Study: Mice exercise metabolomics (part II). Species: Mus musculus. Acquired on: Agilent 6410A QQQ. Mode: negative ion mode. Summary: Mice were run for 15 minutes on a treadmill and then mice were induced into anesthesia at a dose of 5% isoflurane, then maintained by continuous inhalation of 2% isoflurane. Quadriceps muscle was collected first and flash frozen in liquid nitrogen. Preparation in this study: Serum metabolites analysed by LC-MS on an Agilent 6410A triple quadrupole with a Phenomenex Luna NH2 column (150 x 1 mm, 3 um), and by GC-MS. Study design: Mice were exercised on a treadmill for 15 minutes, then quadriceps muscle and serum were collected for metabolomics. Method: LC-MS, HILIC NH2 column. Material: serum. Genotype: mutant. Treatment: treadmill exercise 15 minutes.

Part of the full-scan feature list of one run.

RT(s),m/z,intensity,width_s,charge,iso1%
92,701.506,5.3e3,4,1,46
92,703.517,4.5e3,4,-,-
92,676.486,4.0e3,4,-,-
93,629.491,5.5e3,8,1,39
93,655.508,5.0e3,5,-,-
94,600.513,5.9e4,8,1,42
94,682.588,4.9e3,7,-,-
95,699.519,1.3e4,7,1,44
95,564.536,1.1e4,8,1,41
95,653.530,9.6e3,5,1,47
95,651.516,9.3e3,8,1,41
95,677.530,8.7e3,5,1,51
95,725.534,6.0e3,8,1,52
95,598.499,5.4e3,9,-,-
95,281.250,5.2e3,6,1,22
95,727.549,4.7e3,7,1,41
95,680.562,4.2e3,9,-,-
96,624.557,3.3e4,7,1,46
96,679.547,7.4e3,5,-,-
96,435.289,5.0e3,7,1,32
97,336.328,2.0e4,8,1,23
97,59.015,1.9e4,7,1,3
97,372.304,5.9e3,10,1,27
98,396.349,9.2e3,7,1,27
98,417.322,7.9e3,8,1,27
98,461.291,6.5e3,7,1,31
99,389.291,5.6e3,7,1,29
99,415.306,5.0e3,7,1,26
100,844.570,1.3e4,12,-,-
101,864.577,2.9e5,5,1,53
101,840.556,1.1e5,5,1,50
101,892.605,3.6e4,6,1,50
101,890.586,1.7e4,6,1,57
101,850.567,1.4e4,5,1,57
101,888.575,1.1e4,5,1,55
101,862.560,1.1e4,5,1,52
101,848.583,9.0e3,5,1,52
101,878.590,5.2e3,5,1,56
101,826.555,4.6e3,6,1,51
102,818.582,6.0e4,5,-,-
102,792.557,2.3e4,5,1,47
102,817.566,2.2e4,4,-,-
102,790.551,2.0e4,5,1,53
102,820.576,1.8e4,6,-,-
102,838.547,9.3e3,6,1,48
102,836.547,7.8e3,5,1,55
102,445.189,4.8e3,4,-,-
102,804.571,4.5e3,7,-,-
105,530.303,9.1e3,10,1,29
105,556.325,8.6e3,10,1,27
105,554.344,8.4e3,11,1,35
105,602.309,7.2e3,10,1,32
105,626.348,5.3e3,12,1,35
105,628.333,4.2e3,10,-,-
110,247.042,1.1e4,4,1,15
112,966.000,8.8e3,22,-,-
113,762.520,5.5e3,15,-,-
113,746.507,4.7e3,15,1,66
117,790.557,2.4e4,14,1,55
117,890.588,1.7e4,14,1,59
117,850.568,1.5e4,13,1,57
117,862.563,9.0e3,14,1,52
117,372.305,6.0e3,15,-,-
118,864.577,2.8e5,12,1,52
118,840.561,1.0e5,13,1,51
118,818.587,8.6e4,12,1,44
118,600.513,6.4e4,15,1,41
118,816.568,4.9e4,13,1,51
118,892.606,4.5e4,13,1,52
118,792.565,3.3e4,13,1,46
118,844.591,2.4e4,13,1,46
118,794.551,1.9e4,15,1,45
118,789.609,1.3e4,11,-,-
118,682.589,1.2e4,13,1,57
118,848.591,1.0e4,13,1,57
118,888.576,8.7e3,14,1,56
118,417.322,7.3e3,19,1,31
118,804.572,7.3e3,14,1,52
118,878.592,6.1e3,13,1,58
118,764.543,5.8e3,14,-,-
118,675.511,5.7e3,14,1,50
118,826.557,5.3e3,14,1,55
118,814.550,5.0e3,15,1,47
118,629.495,4.6e3,10,1,42
118,765.555,4.5e3,14,-,-
118,656.563,4.4e3,13,-,-
118,761.580,4.3e3,12,-,-
118,610.543,4.3e3,16,1,45
118,598.500,4.2e3,16,-,-
119,624.558,6.0e4,15,1,44
119,59.015,2.6e4,17,1,4
119,653.534,2.1e4,11,1,46
119,255.233,1.9e4,17,1,20
119,699.518,1.6e4,10,1,48
119,679.550,1.5e4,11,-,-
119,651.520,1.4e4,11,1,42
119,281.249,1.3e4,12,1,24
119,677.534,1.3e4,11,1,50
119,846.613,1.2e4,13,1,50
119,706.634,1.1e4,12,1,52
119,396.348,1.1e4,16,1,28
119,836.547,1.0e4,16,1,53
119,627.522,8.9e3,12,1,49
119,725.534,8.1e3,10,1,53
119,680.571,8.1e3,12,-,-
119,727.551,7.8e3,11,1,51
119,684.597,7.2e3,14,-,-
119,681.571,6.9e3,11,-,-
119,766.533,6.6e3,16,1,49
119,279.233,6.2e3,11,1,29
119,389.291,5.9e3,21,1,29
119,788.535,4.3e3,16,-,-
119,622.542,4.2e3,15,1,57
119,327.233,4.2e3,9,1,22
120,564.536,3.2e4,12,1,42
120,703.548,8.6e3,11,-,-
120,880.577,7.6e3,10,1,55
120,701.530,7.4e3,15,1,47
120,826.675,5.9e3,11,1,55
120,708.648,5.7e3,13,1,45
120,646.614,5.6e3,13,1,45
120,309.225,4.7e3,11,1,23
120,704.574,4.2e3,12,-,-
121,445.187,1.3e4,27,1,30
122,336.327,9.0e4,13,1,24
122,283.264,7.8e3,25,1,23
122,461.291,5.4e3,21,1,38
122,415.306,4.0e3,23,-,-
125,473.219,5.8e3,24,-,-
144,818.556,5.8e3,5,-,-
145,955.972,1.1e5,10,-,-
145,957.970,3.4e4,10,-,-
146,119.036,1.1e4,11,-,-
147,235.182,7.1e3,6,-,-
150,864.575,1.8e5,6,1,51
150,554.344,3.9e4,5,1,15
150,804.559,2.9e4,8,1,50
150,819.587,2.9e4,5,-,-
150,626.346,2.2e4,5,1,38
150,892.603,2.2e4,6,1,52
150,530.301,1.3e4,5,1,29
150,121.040,1.2e4,29,-,-
150,890.587,1.1e4,4,1,53
150,850.566,1.1e4,4,1,52
150,582.375,1.0e4,7,-,-
150,795.551,9.4e3,5,1,76
150,826.673,9.0e3,5,1,49
150,580.355,7.4e3,7,-,-
150,888.575,7.4e3,5,1,56
150,863.556,5.0e3,6,-,-
150,480.310,4.6e3,6,1,36
150,558.329,4.1e3,4,-,-
150,264.162,4.0e3,4,-,-
151,821.570,6.0e3,8,-,-
152,838.537,5.1e4,7,1,46
152,602.311,8.5e3,7,-,-
152,556.322,7.4e3,7,1,45
153,814.540,8.9e3,8,1,50
154,790.539,1.6e6,6,1,49
154,774.544,3.4e5,8,1,47
154,772.530,2.2e5,8,1,48
154,834.515,1.5e4,6,1,57
154,810.508,1.4e4,5,1,51
154,812.521,1.4e4,8,1,50
155,762.510,7.6e5,6,1,48
155,746.514,6.9e5,6,1,46
155,788.524,4.0e5,6,1,46
155,786.508,1.7e5,6,1,48
155,766.540,1.6e5,9,1,46
155,760.514,4.0e4,6,-,-
155,722.514,3.7e4,7,1,47
155,770.517,2.6e4,6,-,-
155,955.972,2.4e4,343,1,21
155,327.233,9.7e3,8,1,27
155,784.492,9.5e3,7,1,49
155,996.011,6.0e3,371,-,-
155,720.500,5.0e3,6,1,39
156,738.509,4.0e4,8,1,46
156,742.540,3.8e4,9,1,43
156,726.545,2.9e4,7,1,46
156,740.522,1.9e4,7,1,40
156,728.558,1.6e4,9,1,40
156,734.486,5.4e3,6,-,-
157,700.529,2.1e4,9,1,45
157,714.511,1.5e4,8,1,45
157,716.524,1.4e4,7,1,40
157,698.513,6.1e3,9,1,53
169,867.530,4.7e3,5,-,-
171,825.603,8.3e3,7,1,54
171,841.540,4.2e3,15,-,-
172,819.524,1.1e4,7,1,48
173,817.515,5.7e3,8,-,-
174,193.070,6.4e3,36,-,-
175,783.558,5.4e3,7,1,58
175,464.314,4.8e3,9,-,-
176,253.093,6.8e3,32,-,-
177,462.298,6.2e3,7,1,31
178,480.309,3.4e4,8,1,25
179,524.278,8.9e4,8,1,30
179,207.070,1.3e4,325,-,-
